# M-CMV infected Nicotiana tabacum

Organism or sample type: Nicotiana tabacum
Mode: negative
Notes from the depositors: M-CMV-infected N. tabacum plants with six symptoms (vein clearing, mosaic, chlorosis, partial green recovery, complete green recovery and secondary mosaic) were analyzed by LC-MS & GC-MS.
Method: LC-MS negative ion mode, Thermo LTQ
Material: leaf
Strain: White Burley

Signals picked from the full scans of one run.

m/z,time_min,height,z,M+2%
786.8,5.83,1.1e3,-,-
656.6,5.83,1.1e3,-,-
732.8,5.84,3.5e3,-,-
808.9,5.84,2.8e3,-,-
641.7,5.84,2.3e3,-,-
434.7,5.84,1.2e3,-,-
592.0,5.84,1.2e3,-,-
465.8,5.84,9.2e2,-,-
399.1,5.84,2.7e3,-,-
710.1,5.84,2.5e3,-,-
573.4,5.84,2.3e3,-,-
226.3,5.84,2.2e3,-,-
689.6,5.84,1.9e3,-,-
928.6,5.84,1.9e3,-,-
477.5,5.84,1.6e3,-,-
826.8,5.84,1.4e3,-,-
341.5,5.84,1.4e3,-,-
685.7,5.84,1.4e3,-,-
811.9,5.84,1.2e3,-,-
315.5,5.84,1.1e3,-,-
919.0,5.84,1.1e3,-,-
947.6,5.84,1.0e3,-,-
482.6,5.84,9.9e2,-,-
707.7,5.84,9.8e2,-,-
806.3,5.85,4.3e3,-,-
637.7,5.85,4.1e3,-,-
106.1,5.85,2.9e3,-,-
418.6,5.85,2.9e3,-,-
957.4,5.85,2.7e3,-,-
595.6,5.85,2.4e3,-,-
239.2,5.85,2.1e3,-,-
690.4,5.85,1.7e3,-,-
453.6,5.85,1.6e3,-,-
691.2,5.85,1.6e3,-,-
298.5,5.85,1.4e3,-,-
902.7,5.85,1.3e3,-,-
132.1,5.85,1.1e3,-,-
803.6,5.86,2.9e3,-,-
369.4,5.86,2.6e3,-,-
828.8,5.86,2.6e3,-,-
